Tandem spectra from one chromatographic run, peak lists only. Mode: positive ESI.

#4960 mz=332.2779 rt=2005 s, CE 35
<pre>
211.1469  11,
231.1036  12,
254.0403  17,
260.1690  7,
268.0272  9,
269.2646  23,
285.9790  34,
287.2343  19,
287.9017  15,
289.0670  10,
290.8810  50,
306.1816  11,
313.9438  100,
315.1965  26
</pre>

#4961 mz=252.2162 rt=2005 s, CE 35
<pre>
150.9673  3,
207.1509  100,
210.8922  46,
228.8519  8,
234.0843  32,
235.0743  7,
236.1369  4
</pre>

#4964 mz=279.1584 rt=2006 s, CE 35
<pre>
149.0247  29,
204.8572  100,
261.1820  6
</pre>

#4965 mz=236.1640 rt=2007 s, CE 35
<pre>
151.0060  9,
166.0180  100,
221.1358  3
</pre>

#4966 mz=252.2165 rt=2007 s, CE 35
<pre>
150.9732  4,
206.2640  6,
207.1400  100,
210.9014  31,
224.0265  4,
228.9640  5,
234.0555  38
</pre>

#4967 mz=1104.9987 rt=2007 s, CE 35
<pre>
1025.4731  100
</pre>

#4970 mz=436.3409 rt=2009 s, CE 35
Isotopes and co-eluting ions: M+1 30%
<pre>
391.0371  100
</pre>

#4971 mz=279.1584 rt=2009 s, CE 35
<pre>
149.0053  25,
204.9010  100,
261.1535  5
</pre>

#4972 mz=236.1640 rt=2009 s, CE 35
<pre>
151.0651  8,
166.0317  100,
221.1034  3
</pre>

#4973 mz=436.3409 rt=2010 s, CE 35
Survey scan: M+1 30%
<pre>
148.8583  5,
391.1191  17,
392.0589  100,
401.1733  3,
419.0942  6
</pre>

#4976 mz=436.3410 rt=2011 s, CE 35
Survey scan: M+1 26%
<pre>
390.9557  100
</pre>

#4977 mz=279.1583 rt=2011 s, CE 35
<pre>
148.9507  25,
204.7707  100,
261.0211  7
</pre>

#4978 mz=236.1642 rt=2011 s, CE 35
<pre>
151.0707  8,
165.9865  100
</pre>

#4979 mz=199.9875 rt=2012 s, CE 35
<pre>
158.8614  100,
181.9964  3,
183.0922  6
</pre>

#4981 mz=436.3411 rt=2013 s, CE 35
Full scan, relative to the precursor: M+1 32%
<pre>
390.4782  17,
391.1501  100,
418.3478  3
</pre>

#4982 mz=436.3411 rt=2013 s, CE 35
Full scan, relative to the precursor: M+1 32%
<pre>
260.3054  3,
390.8631  14,
392.1361  100,
395.9807  3,
401.0026  4,
428.2304  5
</pre>

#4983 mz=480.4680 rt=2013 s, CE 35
<pre>
405.9693  26,
417.1043  59,
433.9337  35,
438.9210  47,
444.0245  13,
447.2931  16,
462.1142  100,
472.0197  42
</pre>

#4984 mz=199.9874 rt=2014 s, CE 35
<pre>
111.0592  4,
158.9621  100,
181.9529  5,
182.9617  7
</pre>

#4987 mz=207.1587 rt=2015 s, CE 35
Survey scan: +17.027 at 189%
<pre>
88.9792  18,
122.9965  3,
132.9631  44,
145.0698  27,
151.0726  100,
165.9531  4,
189.1195  10
</pre>

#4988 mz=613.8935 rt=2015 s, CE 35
<pre>
282.2429  45,
331.3345  31,
357.3470  100,
464.2468  56,
496.0782  91,
522.2432  98,
595.0252  52
</pre>

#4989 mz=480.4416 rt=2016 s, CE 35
<pre>
178.8930  16,
253.3009  15,
344.0697  9,
382.2552  49,
408.0697  19,
417.1260  36,
421.2172  100,
434.0327  48,
444.9388  14,
463.2111  38
</pre>

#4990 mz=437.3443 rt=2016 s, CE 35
<pre>
260.7446  5,
391.0041  23,
392.0180  100,
395.9358  7,
419.0045  6
</pre>

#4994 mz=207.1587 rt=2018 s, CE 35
<pre>
88.9595  19,
133.0800  50,
144.9554  37,
151.0504  100,
165.8643  4,
189.1330  13
</pre>

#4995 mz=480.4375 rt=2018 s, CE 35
<pre>
149.0588  64,
315.1949  23,
369.3192  56,
381.8552  77,
399.8698  44,
405.1858  39,
434.9928  55,
439.1695  63,
448.2350  57,
457.7673  100,
462.6945  84
</pre>

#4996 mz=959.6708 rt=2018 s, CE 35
<pre>
915.6687  100
</pre>

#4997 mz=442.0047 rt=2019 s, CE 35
<pre>
192.9614  29,
237.9290  41,
287.0278  16,
295.2036  28,
325.1518  15,
353.8799  94,
356.0590  17,
367.7132  96,
379.9798  18,
396.0419  57,
397.4662  16,
401.0453  30,
403.4848  42,
424.0728  100
</pre>

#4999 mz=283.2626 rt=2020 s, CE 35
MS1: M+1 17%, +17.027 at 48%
<pre>
94.9618  14,
108.9720  13,
110.9732  8,
121.0485  9,
123.0421  7,
135.1026  24,
149.0497  21,
151.1178  7,
163.1160  9,
169.0509  10,
177.0095  8,
241.1968  7,
247.2626  54,
265.2304  100
</pre>

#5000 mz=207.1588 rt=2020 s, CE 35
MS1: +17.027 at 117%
<pre>
88.9912  20,
133.0426  41,
144.9445  31,
150.9335  100,
189.0960  12
</pre>

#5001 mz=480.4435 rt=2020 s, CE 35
<pre>
294.0377  22,
316.7546  100,
378.7654  90,
435.1737  57,
438.1034  23,
444.3755  93,
462.0990  46,
463.1966  23
</pre>

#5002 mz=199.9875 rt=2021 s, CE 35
<pre>
158.8814  100,
182.0759  4,
182.9644  11
</pre>

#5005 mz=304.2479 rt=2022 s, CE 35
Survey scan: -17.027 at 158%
<pre>
199.1291  5,
218.8708  4,
222.1179  4,
248.1265  5,
258.2157  18,
258.9904  3,
262.9962  45,
269.0974  10,
274.9365  4,
280.9786  10,
283.7916  5,
286.3392  23,
286.9462  100
</pre>

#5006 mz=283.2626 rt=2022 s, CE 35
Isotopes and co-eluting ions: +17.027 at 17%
<pre>
94.9979  25,
107.1103  7,
109.0336  20,
121.1352  8,
135.0500  23,
137.1002  8,
149.0660  15,
163.0503  7,
191.1342  7,
213.0663  7,
241.1733  11,
247.1754  40,
265.1848  100,
267.2167  7
</pre>

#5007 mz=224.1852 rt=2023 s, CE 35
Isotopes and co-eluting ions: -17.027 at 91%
<pre>
164.8383  5,
182.8759  68,
200.8858  4,
206.0037  7,
207.0536  100,
208.0970  8
</pre>

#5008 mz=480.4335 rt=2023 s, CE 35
<pre>
287.1168  37,
360.0237  57,
388.9696  29,
406.9106  21,
411.4841  24,
421.0117  24,
438.5312  17,
441.4961  46,
458.8100  87,
461.5452  26,
462.3626  95,
463.1277  38,
465.9809  100,
471.3557  52
</pre>

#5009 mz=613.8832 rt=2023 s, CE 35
<pre>
357.3663  27,
359.4361  62,
469.1434  67,
516.2648  37,
526.0168  27,
532.0726  52,
597.4353  55,
598.3187  100
</pre>

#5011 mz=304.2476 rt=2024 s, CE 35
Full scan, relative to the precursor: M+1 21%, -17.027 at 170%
<pre>
188.1261  4,
198.9641  11,
241.1741  4,
258.2351  11,
259.1677  6,
262.9315  52,
275.9093  6,
280.8568  5,
286.1816  48,
286.8684  100
</pre>

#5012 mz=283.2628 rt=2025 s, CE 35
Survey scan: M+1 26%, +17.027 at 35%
<pre>
94.9944  11,
109.0476  10,
111.0543  5,
122.9975  8,
135.0533  18,
149.1678  14,
151.1178  5,
163.1898  11,
199.0688  6,
213.2231  6,
247.3060  39,
265.2216  100,
266.8992  10,
268.1543  6
</pre>

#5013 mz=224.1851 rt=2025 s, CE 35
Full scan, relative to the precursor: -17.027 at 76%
<pre>
178.0643  4,
182.9517  69,
206.1255  12,
207.0825  100,
208.0739  11
</pre>

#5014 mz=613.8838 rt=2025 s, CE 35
<pre>
293.1052  17,
355.2767  17,
356.1919  34,
530.9503  14,
587.5389  10,
595.8957  100,
597.0581  9
</pre>

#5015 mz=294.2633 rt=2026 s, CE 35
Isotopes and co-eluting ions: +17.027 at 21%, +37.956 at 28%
<pre>
249.0998  100,
252.7874  4,
276.0687  5
</pre>

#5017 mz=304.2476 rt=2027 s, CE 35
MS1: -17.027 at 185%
<pre>
101.1227  5,
167.8079  4,
169.1080  4,
198.9435  18,
213.0512  6,
218.9753  3,
231.9540  5,
241.2682  17,
244.2972  4,
255.7711  8,
259.1406  12,
262.8584  43,
286.1901  100,
286.9718  60
</pre>

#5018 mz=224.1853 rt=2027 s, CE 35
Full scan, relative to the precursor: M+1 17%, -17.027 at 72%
<pre>
177.9939  3,
182.9019  78,
200.8152  6,
206.9496  100,
208.0269  9
</pre>

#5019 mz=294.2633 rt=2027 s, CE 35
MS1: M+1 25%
<pre>
230.9008  4,
249.0286  100,
252.8511  4,
276.1101  7,
277.0307  4
</pre>

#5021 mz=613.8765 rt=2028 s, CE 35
<pre>
354.9592  21,
518.1396  20,
555.2670  100,
565.3465  52,
567.6938  38,
578.0181  56,
595.9942  57
</pre>

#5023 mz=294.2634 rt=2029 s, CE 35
<pre>
249.0527  100,
276.1781  6
</pre>

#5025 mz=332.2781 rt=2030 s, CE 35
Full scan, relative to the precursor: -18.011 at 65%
<pre>
143.8482  4,
196.9877  4,
254.0640  11,
255.3076  4,
256.0307  14,
269.2692  4,
271.8985  4,
273.1684  9,
273.8483  16,
286.2415  6,
287.2523  10,
305.2535  10,
314.0103  100,
314.9834  32
</pre>

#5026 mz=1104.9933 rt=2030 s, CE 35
<pre>
977.6705  100
</pre>

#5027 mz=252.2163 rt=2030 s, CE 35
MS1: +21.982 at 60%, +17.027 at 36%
<pre>
150.9503  4,
196.2010  3,
207.1693  100,
210.2426  5,
211.0299  27,
220.9116  5,
223.9851  7,
228.7969  5,
234.0252  32,
235.0581  8
</pre>

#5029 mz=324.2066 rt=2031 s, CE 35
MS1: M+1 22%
<pre>
268.1309  100,
279.0484  7
</pre>

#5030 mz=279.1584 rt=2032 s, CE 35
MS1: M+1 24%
<pre>
149.0319  36,
167.0971  5,
204.9495  100,
243.2724  4,
261.2289  7
</pre>

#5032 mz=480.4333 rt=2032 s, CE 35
<pre>
287.2567  25,
368.3051  14,
393.0009  100,
433.1443  21,
434.0615  33,
440.8726  18,
455.0394  24,
462.1179  27,
463.0421  93
</pre>

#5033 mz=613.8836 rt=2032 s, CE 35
<pre>
303.2538  13,
355.0769  14,
356.9987  16,
515.8956  14,
551.3941  16,
568.0374  12,
578.8041  19,
581.6024  85,
584.9063  27,
596.1227  19,
599.7548  100
</pre>

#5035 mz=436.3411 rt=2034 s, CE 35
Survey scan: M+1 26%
<pre>
278.8793  4,
391.0707  100,
419.0392  3
</pre>

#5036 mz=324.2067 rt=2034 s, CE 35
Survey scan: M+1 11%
<pre>
212.1121  3,
268.1057  100,
279.0479  5
</pre>

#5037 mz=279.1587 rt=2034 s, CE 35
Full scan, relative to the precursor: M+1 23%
<pre>
148.9731  26,
167.0369  4,
204.8449  100,
261.1416  8
</pre>

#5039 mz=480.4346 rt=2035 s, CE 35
<pre>
254.8947  100,
257.2895  20,
282.9458  92,
343.8462  23,
398.8605  75,
403.8082  64,
404.7923  20,
417.1112  40,
421.4227  70,
426.8778  83,
434.2537  51,
462.4830  73
</pre>

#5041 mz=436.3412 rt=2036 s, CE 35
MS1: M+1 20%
<pre>
148.9912  4,
390.2663  9,
391.0795  100,
418.1765  3
</pre>

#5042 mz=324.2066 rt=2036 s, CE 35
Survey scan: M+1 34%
<pre>
212.1441  3,
268.1641  100,
279.0133  5
</pre>

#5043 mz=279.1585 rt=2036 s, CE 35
<pre>
148.9029  30,
166.9490  6,
204.1622  10,
204.8896  100,
261.0800  5
</pre>

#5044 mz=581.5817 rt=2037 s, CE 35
<pre>
253.1762  100,
313.1296  25,
518.2800  26,
535.0650  22,
536.3720  31,
537.5240  57,
539.6227  24,
542.7824  44,
545.4883  26,
563.1591  100,
564.2726  45,
565.5015  46
</pre>

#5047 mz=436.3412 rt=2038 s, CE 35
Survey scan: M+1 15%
<pre>
391.0760  100
</pre>

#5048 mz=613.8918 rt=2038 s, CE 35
<pre>
481.7377  54,
585.4819  67,
604.8773  100
</pre>

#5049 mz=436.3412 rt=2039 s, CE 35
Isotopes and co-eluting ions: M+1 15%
<pre>
148.9915  4,
168.9525  3,
269.3123  3,
323.9279  4,
361.1066  4,
392.0126  100,
418.8643  9,
420.8792  5
</pre>

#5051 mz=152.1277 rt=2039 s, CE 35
<pre>
103.9386  4,
106.8972  7,
107.9150  16,
110.8759  6,
124.1337  9,
133.9618  33,
135.0285  100
</pre>

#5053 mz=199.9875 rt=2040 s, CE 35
<pre>
158.9629  100,
183.0143  3
</pre>

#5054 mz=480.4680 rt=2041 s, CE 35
<pre>
333.8540  55,
351.8989  58,
386.1730  22,
393.1436  22,
403.3531  73,
412.0463  21,
420.9124  31,
421.8737  40,
425.0655  53,
435.0666  100,
436.4430  27,
463.3702  78
</pre>

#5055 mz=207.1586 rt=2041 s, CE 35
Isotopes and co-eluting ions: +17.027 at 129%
<pre>
89.0101  18,
107.0286  3,
133.0974  50,
145.0163  27,
151.0859  100,
165.8999  3,
189.1225  11
</pre>

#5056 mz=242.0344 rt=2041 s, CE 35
<pre>
81.0395  17,
82.9749  13,
94.9422  10,
108.9832  16,
120.8804  9,
134.9124  20,
149.0072  8,
163.0114  8,
198.9576  7,
200.9628  100,
205.2086  13,
206.1837  13,
223.1881  49,
224.0690  82
</pre>

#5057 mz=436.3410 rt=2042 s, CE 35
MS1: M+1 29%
<pre>
283.0837  6,
334.2896  4,
391.7176  100,
392.3891  38,
395.8324  4,
419.1151  13
</pre>

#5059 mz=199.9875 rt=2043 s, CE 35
<pre>
111.0636  4,
158.9377  100,
182.9786  6
</pre>

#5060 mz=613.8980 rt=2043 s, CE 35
<pre>
313.2325  80,
356.0074  25,
357.1901  66,
452.0164  32,
550.5906  66,
567.7782  66,
570.1274  53,
581.2749  27,
595.7614  100
</pre>

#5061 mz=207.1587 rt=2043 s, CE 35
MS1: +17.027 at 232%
<pre>
88.9743  19,
133.0354  69,
145.0889  31,
151.0382  100,
189.0603  16
</pre>

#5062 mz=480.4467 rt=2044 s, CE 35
<pre>
267.3123  42,
268.2598  24,
281.0640  16,
382.9995  24,
384.1480  37,
389.4781  80,
393.2949  19,
425.0731  28,
433.9015  40,
438.8344  100,
444.3996  30,
460.9398  18,
462.8486  54,
463.4857  23
</pre>

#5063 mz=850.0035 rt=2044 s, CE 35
<pre>
749.3336  44,
832.3908  100
</pre>

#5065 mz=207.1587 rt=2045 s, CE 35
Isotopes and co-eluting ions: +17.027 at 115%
<pre>
88.9390  20,
132.9770  40,
145.0118  31,
150.9894  100,
189.1475  10
</pre>

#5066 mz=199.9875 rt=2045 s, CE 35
<pre>
158.8484  100
</pre>

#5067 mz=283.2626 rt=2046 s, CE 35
<pre>
88.9484  7,
95.0551  16,
96.9340  7,
109.0801  12,
120.9967  9,
133.0749  17,
135.0667  19,
149.1593  10,
151.0067  8,
177.1498  17,
213.2718  8,
241.8751  13,
247.2358  42,
265.1975  100
</pre>

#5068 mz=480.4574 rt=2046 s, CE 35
<pre>
217.2246  18,
370.1799  25,
374.7967  12,
399.3012  12,
418.1079  11,
421.3130  10,
431.4554  100,
438.8126  30,
452.8082  13,
462.2597  69,
463.2892  67,
463.9148  19,
466.6986  29
</pre>

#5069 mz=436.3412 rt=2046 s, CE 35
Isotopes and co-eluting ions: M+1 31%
<pre>
148.8576  4,
377.9040  4,
391.4534  59,
392.1154  100,
393.0919  4,
396.1658  8,
421.0536  3
</pre>

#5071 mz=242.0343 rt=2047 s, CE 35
<pre>
110.1246  5,
123.0892  4,
148.9227  7,
163.1159  6,
171.1782  3,
183.1629  4,
185.0192  4,
196.0329  4,
200.9835  100,
205.1803  6,
206.2594  4,
223.1206  29,
224.0465  22,
224.9867  6
</pre>

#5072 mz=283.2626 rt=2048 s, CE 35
<pre>
88.9936  16,
95.0417  16,
109.0048  17,
121.0579  9,
133.0474  28,
135.1516  29,
149.0834  10,
151.0982  13,
163.0768  10,
177.0419  33,
213.1637  11,
241.1412  15,
242.0052  11,
265.2849  100
</pre>

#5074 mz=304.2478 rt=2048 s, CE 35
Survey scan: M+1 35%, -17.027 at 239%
<pre>
199.0888  3,
218.8285  5,
258.0073  5,
258.8969  3,
262.9029  100,
263.8456  5,
280.7656  18,
287.2111  12
</pre>

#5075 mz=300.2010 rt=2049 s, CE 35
<pre>
258.9538  3,
283.0931  100
</pre>

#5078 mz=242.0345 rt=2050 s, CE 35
<pre>
80.9585  4,
108.9780  10,
135.1063  4,
139.1110  4,
185.1368  7,
188.1728  3,
196.0662  6,
197.1396  3,
198.1677  3,
199.1439  6,
200.9500  100,
223.1971  20,
224.0005  21,
225.1201  5
</pre>

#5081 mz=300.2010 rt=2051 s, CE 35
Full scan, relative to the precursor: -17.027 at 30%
<pre>
282.0110  4,
283.1571  100
</pre>

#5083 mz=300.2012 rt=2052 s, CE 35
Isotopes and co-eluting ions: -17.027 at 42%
<pre>
282.0018  4,
283.1533  100
</pre>

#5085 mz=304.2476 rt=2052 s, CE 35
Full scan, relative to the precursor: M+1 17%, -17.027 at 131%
<pre>
108.8510  4,
199.0291  11,
241.0135  4,
257.9642  11,
262.8922  73,
264.0022  5,
280.7880  9,
286.0883  44,
286.8862  100,
288.7169  3,
292.8362  8
</pre>

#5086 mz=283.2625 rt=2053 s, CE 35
<pre>
88.9479  34,
94.9253  12,
108.9498  15,
121.0437  9,
133.0869  46,
135.1230  14,
149.1709  15,
165.1149  8,
177.1575  40,
195.1025  9,
241.1579  11,
247.2818  45,
265.1688  100,
266.9436  10
</pre>

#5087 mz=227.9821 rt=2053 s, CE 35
<pre>
182.0058  4,
186.9277  100,
209.0086  7,
210.1305  10
</pre>

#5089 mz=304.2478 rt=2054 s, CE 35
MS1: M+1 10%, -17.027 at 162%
<pre>
183.0539  11,
199.1765  20,
213.9801  4,
241.2733  5,
247.9848  5,
256.7373  4,
259.1783  13,
262.7933  80,
263.8755  7,
269.0685  7,
274.0182  5,
280.7449  16,
286.0426  44,
286.8833  100
</pre>

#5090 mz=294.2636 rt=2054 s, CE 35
<pre>
249.1407  100,
276.0338  7
</pre>

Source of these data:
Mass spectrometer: LTQ-FT (Thermo Fisher Scientific)
Sample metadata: a blank or control run
Dataset: LC-MS analysis of parsley
